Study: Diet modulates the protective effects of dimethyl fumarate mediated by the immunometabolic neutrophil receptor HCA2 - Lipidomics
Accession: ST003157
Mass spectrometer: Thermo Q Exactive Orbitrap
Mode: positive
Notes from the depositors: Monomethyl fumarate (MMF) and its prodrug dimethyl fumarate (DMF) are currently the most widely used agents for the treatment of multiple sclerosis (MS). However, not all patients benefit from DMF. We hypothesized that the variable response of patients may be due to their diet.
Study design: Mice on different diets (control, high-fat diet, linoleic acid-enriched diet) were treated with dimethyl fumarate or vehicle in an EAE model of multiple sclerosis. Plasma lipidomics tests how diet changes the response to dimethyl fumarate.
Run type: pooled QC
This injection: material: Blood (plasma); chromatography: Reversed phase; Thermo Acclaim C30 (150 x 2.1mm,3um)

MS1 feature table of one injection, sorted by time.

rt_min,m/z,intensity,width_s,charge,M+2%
12.45,792.5890,2.6e5,18,1,-
12.45,907.5747,2.3e5,19,1,-
12.45,848.5399,1.9e5,20,-,-
12.45,717.4866,1.4e5,8,-,-
12.45,843.4167,1.4e5,12,-,-
12.45,393.2975,1.2e5,53,-,-
12.48,752.5602,3.6e6,15,1,14
12.48,1526.8680,1.6e6,12,1,36
12.48,770.6065,1.4e6,20,1,-
12.48,615.4962,1.4e6,15,1,10
12.48,774.9292,1.2e6,12,2,-
12.48,605.5506,9.7e5,15,1,-
12.48,774.5423,6.9e5,15,1,-
12.48,1594.8584,6.6e5,15,1,35
12.48,796.5257,5.0e5,17,1,-
12.48,1527.3714,4.3e5,12,1,-
12.48,1464.8950,3.5e5,14,1,59
12.48,958.5722,3.4e5,19,1,-
12.48,611.5413,3.2e5,15,1,-
12.48,575.5041,2.6e5,15,-,-
12.48,1515.8755,2.6e5,9,2,-
12.48,821.5993,2.4e5,12,-,-
12.48,826.5591,2.2e5,17,1,-
12.48,1730.8305,1.9e5,12,1,-
12.48,1589.8617,1.9e5,12,1,-
12.48,864.5092,1.8e5,12,-,-
12.48,411.3468,1.8e5,10,-,-
12.48,1174.7353,1.6e5,14,2,-
12.48,1663.8494,1.6e5,20,-,-
12.48,984.7079,1.6e5,9,-,-
12.48,1586.8357,1.5e5,24,1,-
12.48,413.2663,1.3e5,51,-,-
12.48,932.5000,1.3e5,12,-,-
12.48,1094.5472,1.2e5,24,-,-
12.48,859.6635,1.2e5,16,-,-
12.53,818.6030,3.6e6,17,1,-
12.53,1611.8490,4.1e5,16,1,-
12.53,1584.8261,2.0e5,15,-,-
12.53,1279.8265,1.9e5,24,-,-
12.53,1215.2260,1.7e5,15,2,-
12.53,1197.9837,1.7e5,15,-,-
12.53,1169.7427,1.3e5,17,2,-
12.53,819.9135,1.2e5,12,-,-
12.53,1194.2426,1.2e5,14,-,-
12.58,890.5863,1.4e6,19,1,15
12.58,725.1639,1.4e6,13,1,52
12.58,928.6017,9.5e5,16,1,15
12.58,919.5753,8.8e5,18,1,18
12.58,812.6971,7.9e5,16,1,-
12.58,850.5731,6.8e5,16,1,-
12.58,741.1966,6.2e5,13,-,-
12.58,415.0363,5.9e5,13,1,-
12.58,743.1958,5.6e5,13,1,51
12.58,367.9919,5.3e5,13,-,-
12.58,341.1084,5.2e5,13,-,-
12.58,344.9760,4.6e5,8,-,-
12.58,1180.7327,4.3e5,12,2,-
12.58,429.0885,4.3e5,10,-,-
12.58,1624.2260,3.3e5,10,1,-
12.58,916.6014,3.3e5,18,-,-
12.58,385.0437,2.9e5,10,-,-
12.58,996.5913,2.4e5,16,-,-
12.58,299.0614,2.2e5,10,-,-
12.58,945.5929,2.2e5,14,-,-
12.58,987.5633,2.2e5,17,-,-
12.58,359.0277,2.2e5,10,-,-
12.58,324.9858,2.1e5,10,-,-
12.58,1026.5621,2.0e5,22,1,-
12.58,675.5167,1.9e5,28,1,-
12.58,401.0748,1.6e5,10,-,-
12.58,1201.5835,1.6e5,12,1,-
12.58,888.6471,1.5e5,15,-,-
12.58,1123.5380,1.5e5,21,-,-
12.58,918.5697,1.3e5,16,-,-
12.62,600.5199,3.6e6,15,1,8
12.62,503.1074,1.4e6,13,1,29
12.62,970.5734,9.9e5,18,1,27
12.62,1038.5609,6.4e5,18,1,23
12.62,1187.9602,6.3e5,10,1,31
12.62,742.1973,5.0e5,13,-,-
12.62,1646.2062,4.8e5,13,1,44
12.62,871.6670,4.8e5,15,1,-
12.62,1106.5505,4.3e5,16,1,25
12.62,621.4492,4.3e5,18,1,-
12.62,786.2528,4.2e5,10,-,-
12.62,892.5572,3.8e5,16,-,-
12.62,628.5507,3.6e5,15,1,-
12.62,799.2476,3.6e5,10,-,-
12.62,800.2491,3.6e5,10,1,-
12.62,787.2537,3.5e5,10,-,-
12.62,387.0229,3.5e5,10,-,-
12.62,850.6297,2.9e5,23,-,-
12.62,383.3153,2.7e5,12,-,-
12.62,439.3778,2.7e5,9,-,-
12.62,835.0982,2.3e5,12,-,-
12.62,355.0690,2.2e5,10,-,-
12.62,960.5427,2.1e5,15,-,-
12.62,1052.5753,2.1e5,9,1,-
12.62,870.6694,2.0e5,15,-,-
12.62,1120.5632,1.9e5,19,-,-
